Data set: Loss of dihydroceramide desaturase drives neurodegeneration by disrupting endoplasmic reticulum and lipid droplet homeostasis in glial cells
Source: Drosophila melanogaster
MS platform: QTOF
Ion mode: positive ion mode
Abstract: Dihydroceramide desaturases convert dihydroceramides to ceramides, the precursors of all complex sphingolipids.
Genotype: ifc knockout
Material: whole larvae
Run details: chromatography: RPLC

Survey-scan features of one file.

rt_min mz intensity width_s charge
12.10 694.534 1.5e3 13 -
12.16 225.210 3.8e3 144 -
12.18 1094.395 2.9e3 11 -
12.18 876.120 2.7e3 8 -
12.18 876.320 1.7e3 8 -
12.18 1095.398 4.5e3 13 -
12.18 876.521 1.5e3 13 -
12.20 1094.897 7.5e3 13 1
12.20 160.181 2.1e3 67 -
12.21 1094.646 5.9e3 14 2
12.22 875.918 1.7e3 14 -
12.25 662.475 3.7e3 9 1
12.26 569.432 4.3e3 8 -
12.28 568.428 6.9e3 7 -
12.28 52.005 1.4e3 60 -
12.28 570.445 1.4e3 20 -
12.31 632.428 1.4e3 7 -
12.31 236.903 1.4e3 38 -
12.35 696.456 1.8e3 7 1
12.35 142.118 1.4e3 102 -
12.36 723.054 1.9e3 18 -
12.37 873.488 2.4e3 6 1
12.37 519.440 1.8e3 8 -
12.38 540.428 3.0e3 6 1
12.38 722.552 2.9e3 14 -
12.42 623.316 1.3e3 5 -
12.44 665.348 7.1e3 7 1
12.45 679.363 8.7e3 7 1
12.45 694.400 5.5e3 6 1
12.48 551.425 3.4e3 8 -
12.49 303.226 1.4e3 59 -
12.51 552.428 1.7e3 7 -
12.52 288.919 1.7e3 138 -
12.52 662.475 5.0e3 10 1
12.55 751.573 2.0e3 17 -
12.60 632.428 1.9e3 7 1
12.61 700.491 3.8e3 8 1
12.61 827.467 1.7e3 7 1
12.62 805.487 1.7e3 6 1
12.62 822.512 2.7e3 5 1
12.63 545.456 2.6e3 7 1
12.63 752.076 1.9e3 15 -
12.63 142.159 1.6e3 14 -
12.66 186.222 1.7e3 107 -
12.67 727.511 1.4e3 7 -
12.68 113.081 2.2e3 152 -
12.69 672.457 6.0e3 7 1
12.70 726.508 2.9e3 7 -
12.73 383.364 1.3e3 16 -
12.77 899.504 2.0e3 6 -
12.79 93.037 1.9e3 6 -
12.79 456.347 1.4e3 70 -
12.81 632.428 1.4e3 7 -
12.84 780.594 1.9e3 16 1
12.88 781.097 1.8e3 14 -
12.89 853.483 6.1e3 6 1
12.89 831.501 5.9e3 6 -
12.90 848.528 9.2e3 6 1
12.90 571.472 7.8e3 6 1
12.90 490.337 1.7e3 24 -
12.91 875.465 2.5e3 6 1
12.91 832.505 2.6e3 7 1
12.91 111.091 2.4e3 260 -
12.91 360.324 2.1e3 7 -
12.92 726.507 4.1e3 8 1
12.92 675.676 3.9e3 6 -
12.92 59.060 1.6e3 6 -
12.94 164.922 1.4e3 49 -
12.96 321.316 1.4e3 7 -
12.96 90.119 1.5e3 23 -
12.99 766.461 1.4e3 9 -
13.01 698.473 9.2e3 16 1
13.03 756.479 1.5e3 6 -
13.07 809.616 1.4e3 15 2
13.12 153.139 3.2e3 126 -
13.15 470.420 6.1e3 6 1
13.15 571.541 4.3e3 6 1
13.15 508.376 3.3e3 6 1
13.15 139.123 3.0e3 136 -
13.16 702.213 8.2e3 5 -
13.16 703.214 6.0e3 6 -
13.16 729.223 1.7e3 6 1
13.17 704.212 4.5e3 6 1
13.17 557.525 2.4e3 6 1
13.18 630.410 2.1e3 6 1
13.18 528.474 1.6e3 7 -
13.20 317.241 3.3e3 202 -
13.20 226.952 1.4e3 18 -
13.24 688.492 3.0e3 8 -
13.24 879.499 1.9e3 6 1
13.25 104.135 9.4e3 558 -
13.27 955.569 3.8e3 6 1
13.27 874.544 3.3e3 6 1
13.27 857.517 1.7e3 6 1
13.27 101.115 1.7e3 75 -
13.27 597.489 1.6e3 6 -
13.27 689.495 1.5e3 10 -
13.28 934.640 2.2e3 6 -
13.30 664.493 2.5e3 9 1
13.30 939.595 1.8e3 5 1
